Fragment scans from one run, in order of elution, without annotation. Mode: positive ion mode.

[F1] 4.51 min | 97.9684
77.997  6, 86.008  7, 87.004  85, 87.059  4, 95.010  31, 95.975  7, 96.010  100

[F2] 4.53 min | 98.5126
77.999  9, 86.006  6, 87.005  77, 90.948  7, 96.009  100, 97.012  15

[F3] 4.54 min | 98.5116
77.998  7, 86.005  4, 86.951  4, 87.004  100, 87.041  4, 88.006  9, 88.954  3, 96.010  100, 97.010  19

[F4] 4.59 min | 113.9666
90.948  83, 91.949  5, 100.943  15, 108.958  31, 113.963  100

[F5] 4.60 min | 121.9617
80.931  5, 80.947  3, 89.952  4, 90.950  23, 92.908  6, 99.949  25, 113.963  37, 115.953  4, 115.976  7, 117.960  8, 121.965  100

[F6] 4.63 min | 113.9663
90.948  92, 92.005  5, 92.951  3, 100.007  3, 100.943  27, 108.958  49, 109.956  4, 113.963  100

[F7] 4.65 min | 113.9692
90.948  100, 100.943  21, 108.958  22

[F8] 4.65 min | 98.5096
84.907  9, 87.004  54, 87.053  7, 90.948  3, 95.879  9, 96.010  100, 97.009  6

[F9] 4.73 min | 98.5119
78.003  6, 86.008  12, 87.004  86, 87.028  4, 87.084  6, 88.025  6, 90.947  5, 95.012  15, 96.009  100, 97.009  15

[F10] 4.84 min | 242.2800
84.082  73, 85.100  90, 107.087  88, 112.051  76, 127.109  71, 127.883  59, 146.012  51, 158.990  100, 162.906  51, 186.238  93, 219.949  88, 221.140  51

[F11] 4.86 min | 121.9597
80.929  12, 82.072  14, 88.952  16, 90.949  16, 97.954  26, 99.003  12, 99.948  72, 113.963  100, 114.970  17, 115.943  42, 120.026  21

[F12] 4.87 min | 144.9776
121.965  100, 131.961  12

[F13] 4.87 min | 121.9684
88.950  9, 90.947  23, 99.948  41, 100.946  6, 102.951  7, 110.005  8, 111.958  9, 111.974  7, 113.966  20, 117.962  15, 121.965  100

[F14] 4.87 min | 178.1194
88.045  45, 91.052  35, 119.050  100, 132.960  59, 142.965  73, 146.958  41, 148.975  51, 153.924  39, 156.066  47, 169.025  51

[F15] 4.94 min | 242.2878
116.963  6, 124.087  10, 126.964  7, 161.967  5, 165.015  5, 166.174  11, 174.000  17, 178.958  10, 192.986  6, 194.968  7, 242.284  100

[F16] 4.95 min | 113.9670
89.964  4, 90.948  100, 90.999  8, 99.004  3, 100.943  15, 108.012  5, 108.958  46

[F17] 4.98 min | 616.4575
212.913  58, 243.940  53, 244.923  36, 245.936  43, 246.919  72, 248.918  48, 267.941  40, 287.948  57, 289.941  39, 329.961  33, 331.953  50, 413.981  39, 415.973  41, 455.984  42, 475.991  47, 540.004  100, 558.017  48, 616.463  61

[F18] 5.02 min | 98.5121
82.995  5, 87.006  58, 87.972  6, 88.007  6, 90.009  5, 90.948  7, 96.009  100, 97.009  6

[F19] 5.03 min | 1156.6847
204.095  10, 212.167  13, 316.333  13, 336.797  10, 338.211  15, 425.239  10, 455.684  10, 538.325  26, 601.363  16, 669.411  23, 670.425  21, 714.449  11, 752.456  12, 842.501  10, 858.485  12, 945.537  26, 1066.245  11, 1156.681  100

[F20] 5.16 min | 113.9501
87.004  4, 90.947  100, 100.008  4, 100.944  16, 101.946  4, 104.011  4, 108.958  21, 112.023  3

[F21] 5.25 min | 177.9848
91.058  62, 119.052  100, 120.054  41, 136.935  28, 138.062  53, 154.075  52, 157.971  32, 159.116  26, 162.024  21, 163.942  35

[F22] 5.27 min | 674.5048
99.079  16, 100.086  12, 117.072  15, 117.092  12, 175.131  30, 194.979  14, 288.873  12, 288.902  12, 425.324  12, 473.904  12, 482.073  14, 490.713  12, 562.771  12, 599.893  13, 622.036  13, 630.031  15, 657.506  14, 674.497  100

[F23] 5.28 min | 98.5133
84.947  6, 87.004  100, 88.952  5, 89.943  9, 90.946  11, 96.009  99

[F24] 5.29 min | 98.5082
78.000  7, 86.003  7, 87.004  100, 88.002  5, 95.015  7, 95.988  4, 96.009  87

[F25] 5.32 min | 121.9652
80.936  6, 90.947  15, 99.947  16, 113.937  5, 113.965  38, 115.940  7, 117.954  4, 121.965  100

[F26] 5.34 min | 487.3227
115.965  8, 215.169  10, 229.990  8, 247.048  9, 252.155  6, 255.095  7, 271.123  7, 332.817  7, 341.840  7, 419.184  7, 426.883  9, 427.140  8, 442.175  7, 444.795  7, 446.275  7, 447.180  9, 463.958  6, 487.329  100

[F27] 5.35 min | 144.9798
121.966  100, 131.962  12, 144.982  31

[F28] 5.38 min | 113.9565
89.021  3, 90.947  100, 91.001  5, 100.942  15, 108.959  27

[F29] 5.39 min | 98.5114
87.005  63, 96.009  100, 97.011  16

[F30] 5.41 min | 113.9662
90.947  63, 91.000  2, 100.003  3, 100.943  12, 101.000  2, 108.957  15, 113.963  100

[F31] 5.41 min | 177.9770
119.051  100, 128.952  26, 130.966  41, 134.957  35, 135.109  33, 135.933  49, 150.948  47, 153.937  79, 172.952  32

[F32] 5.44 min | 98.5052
77.997  9, 86.007  11, 87.005  100, 88.024  6, 90.950  14, 95.115  9, 96.007  93

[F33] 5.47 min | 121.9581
90.947  16, 99.949  40, 100.940  9, 108.958  23, 113.964  100, 117.955  8

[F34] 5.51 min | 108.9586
78.001  4, 86.005  6, 87.005  100, 87.966  4, 93.891  4, 95.012  6, 96.010  56, 99.016  3, 99.852  4, 105.015  9

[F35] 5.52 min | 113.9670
90.947  100, 91.005  4, 91.949  6, 92.001  4, 100.006  5, 100.941  17, 102.010  3, 108.958  34

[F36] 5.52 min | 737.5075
151.995  8, 273.105  5, 334.006  5, 368.809  6, 414.016  6, 417.102  5, 481.049  5, 532.064  7, 548.753  6, 558.102  5, 573.098  7, 625.307  7, 636.955  9, 649.230  5, 691.961  6, 694.923  6, 719.036  5, 737.501  100

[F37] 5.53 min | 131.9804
86.095  20, 90.902  54, 90.949  8, 103.946  5, 121.967  100, 123.954  7, 126.924  8

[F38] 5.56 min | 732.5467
100.085  30, 115.956  34, 117.090  65, 150.976  26, 213.883  27, 251.030  31, 292.238  27, 307.844  30, 418.694  37, 467.439  29, 533.957  25, 556.013  35, 608.301  25, 614.959  26, 672.026  35, 687.409  29, 715.526  44, 732.555  100

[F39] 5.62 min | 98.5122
78.001  9, 85.903  10, 86.008  8, 87.005  100, 90.945  5, 95.011  9, 96.010  100, 97.010  28

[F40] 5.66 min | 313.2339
81.068  6, 137.071  6, 142.912  5, 166.943  6, 179.026  5, 186.935  5, 200.935  5, 231.206  6, 234.886  6, 235.060  5, 248.897  6, 267.233  8, 268.863  6, 279.230  6, 289.072  6, 289.895  5, 294.946  9, 313.237  100

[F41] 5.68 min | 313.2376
118.003  7, 132.967  7, 139.075  8, 148.989  6, 151.109  6, 164.991  6, 173.071  8, 220.901  7, 239.859  8, 254.152  7, 266.907  11, 268.096  9, 272.927  6, 279.225  12, 284.816  9, 304.668  8, 311.222  9, 313.234  100

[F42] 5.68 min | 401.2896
115.960  78, 118.968  12, 131.976  13, 133.971  69, 212.921  13, 247.931  17, 316.985  14, 336.990  17, 346.985  21, 356.989  14, 367.001  90, 367.996  32, 377.002  58, 378.000  15, 386.005  15, 386.999  22, 388.023  12, 401.287  100

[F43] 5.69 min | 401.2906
115.961  22, 133.970  37, 151.980  12, 177.979  13, 243.943  9, 307.979  10, 336.983  10, 346.999  16, 356.995  51, 357.999  25, 366.009  8, 367.000  48, 367.996  21, 377.003  73, 378.004  30, 379.003  21, 387.005  14, 401.288  100

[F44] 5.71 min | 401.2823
115.958  50, 133.967  39, 151.979  30, 204.973  17, 247.930  24, 285.948  15, 325.989  25, 331.956  14, 347.001  13, 356.994  38, 357.309  13, 367.001  100, 368.002  33, 368.992  13, 371.134  15, 375.957  18, 377.007  79, 378.004  34

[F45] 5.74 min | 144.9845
121.966  100, 123.964  4, 131.961  12, 144.982  21

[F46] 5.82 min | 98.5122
77.997  18, 87.005  100, 88.949  7, 90.948  9, 96.009  98, 97.011  10

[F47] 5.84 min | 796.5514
74.936  5, 135.060  3, 311.964  4, 459.030  5, 477.987  4, 498.907  4, 520.021  5, 562.863  4, 637.728  4, 673.951  3, 729.955  4, 736.436  4, 746.037  4, 747.955  4, 790.263  3, 792.478  3, 794.571  4, 796.544  100

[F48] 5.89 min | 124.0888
90.948  74, 99.948  100, 115.965  22, 117.958  22, 124.087  76

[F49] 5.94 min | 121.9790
90.908  16, 90.946  30, 98.943  14, 99.946  55, 103.947  16, 104.008  14, 108.947  14, 110.913  22, 111.969  16, 113.963  100, 117.959  50, 120.018  17

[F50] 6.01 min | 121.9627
90.945  2, 96.998  3, 99.948  7, 105.043  3, 110.914  2, 112.017  4, 113.962  23, 115.940  3, 115.963  3, 121.966  100

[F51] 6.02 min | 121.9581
91.953  11, 92.898  13, 99.948  44, 103.956  13, 109.941  12, 113.964  100, 117.958  12, 119.977  9

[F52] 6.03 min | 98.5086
77.996  8, 86.003  10, 87.004  100, 88.950  8, 90.946  18, 95.012  18, 96.009  58

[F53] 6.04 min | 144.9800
121.966  100, 122.968  3, 131.961  12, 144.982  30

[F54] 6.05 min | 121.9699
90.947  36, 108.947  12, 113.965  100, 117.955  9

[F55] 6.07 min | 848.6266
79.021  22, 117.092  40, 135.130  21, 185.004  27, 233.175  24, 299.035  27, 331.967  30, 334.002  32, 334.788  30, 355.034  27, 387.873  22, 574.939  22, 677.457  29, 717.943  26, 769.059  25, 779.722  23, 831.616  24, 848.621  100

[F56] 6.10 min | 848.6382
112.091  15, 131.084  14, 159.982  19, 258.863  16, 366.270  19, 403.870  20, 471.338  27, 515.265  15, 518.963  26, 526.882  17, 614.342  17, 635.281  15, 725.988  23, 789.033  15, 806.016  15, 807.980  15, 834.079  22, 848.630  100

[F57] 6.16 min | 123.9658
83.061  7, 90.947  11, 99.945  15, 108.960  15, 113.961  31, 116.966  5, 117.962  15, 119.955  8, 121.963  6, 123.964  100

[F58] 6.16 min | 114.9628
74.940  5, 90.948  100, 91.001  12, 92.949  8, 100.942  13, 104.011  4, 108.941  5, 108.958  33, 110.961  4, 114.966  6

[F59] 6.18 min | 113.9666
83.059  3, 90.948  81, 91.003  6, 91.945  3, 100.943  10, 101.006  3, 101.938  3, 108.957  30, 113.963  100

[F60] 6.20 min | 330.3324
88.077  64, 95.014  59, 133.969  51, 137.009  46, 151.937  44, 178.970  51, 191.174  44, 200.902  41, 241.100  46, 284.882  48, 290.830  44, 300.852  100, 300.901  67, 306.022  43, 307.859  49, 308.904  43, 313.266  49, 319.107  62

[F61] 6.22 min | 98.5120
77.999  24, 87.006  100, 87.040  8, 87.084  4, 87.984  7, 96.009  82, 97.008  9

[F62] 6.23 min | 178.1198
91.054  11, 135.925  10, 155.972  5, 178.123  100

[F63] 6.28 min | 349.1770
93.072  4, 131.923  5, 139.071  3, 145.049  6, 174.956  5, 180.987  5, 182.958  5, 198.146  4, 199.168  6, 220.904  4, 278.900  4, 298.949  4, 306.799  6, 309.090  4, 341.144  4, 347.213  4, 347.335  4, 349.179  100

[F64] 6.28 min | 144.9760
121.966  100, 131.962  11

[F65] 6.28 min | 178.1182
119.050  100, 134.958  22, 153.926  19

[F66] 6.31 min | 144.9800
121.966  100, 131.961  11, 144.982  19

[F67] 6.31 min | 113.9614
90.947  100, 91.001  10, 92.951  4, 99.006  4, 100.009  4, 100.943  18, 108.958  24, 113.963  81

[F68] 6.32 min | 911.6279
221.863  5, 312.686  5, 331.071  4, 429.894  4, 495.488  4, 495.792  5, 517.891  4, 589.255  5, 734.598  5, 758.142  5, 836.608  4, 881.738  4, 900.269  5, 907.662  7, 907.702  5, 908.682  5, 908.725  7, 911.634  100

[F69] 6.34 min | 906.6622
175.128  48, 242.062  43, 301.122  52, 321.882  46, 330.815  39, 349.253  39, 399.051  52, 531.012  64, 543.708  38, 560.182  46, 576.024  45, 584.016  100, 654.979  57, 702.280  57, 795.626  50, 818.666  43, 851.432  48, 887.432  39

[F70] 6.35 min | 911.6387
140.070  6, 142.950  4, 268.117  5, 299.902  7, 323.266  5, 335.023  4, 349.097  6, 449.184  4, 457.196  5, 458.799  6, 574.992  4, 585.013  7, 673.002  4, 706.945  5, 769.950  5, 831.846  4, 907.673  4, 911.632  100

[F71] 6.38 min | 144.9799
121.966  100, 131.961  11, 144.982  31

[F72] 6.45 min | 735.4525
203.133  7, 214.027  11, 216.991  7, 219.024  8, 292.128  7, 361.189  6, 457.767  7, 509.345  9, 515.305  9, 518.059  9, 663.038  7, 679.024  7, 689.435  12, 690.452  8, 692.976  10, 704.778  8, 707.555  12, 735.448  100

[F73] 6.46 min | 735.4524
89.062  7, 117.042  8, 151.935  5, 175.136  7, 371.129  9, 387.038  7, 469.156  5, 473.266  5, 528.797  7, 540.059  5, 587.656  7, 689.458  10, 690.444  12, 697.049  5, 697.322  7, 699.036  7, 732.503  9, 735.446  100

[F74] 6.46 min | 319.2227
82.026  6, 125.097  8, 151.956  7, 198.855  8, 218.862  7, 233.088  11, 240.888  9, 242.277  5, 243.067  9, 261.039  5, 268.031  6, 272.851  6, 274.852  5, 283.900  5, 291.219  8, 317.266  11, 319.223  100

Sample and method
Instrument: maXis
Study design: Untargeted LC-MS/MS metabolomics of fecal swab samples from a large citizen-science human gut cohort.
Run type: blank
Data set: AmericanGut3K dataset
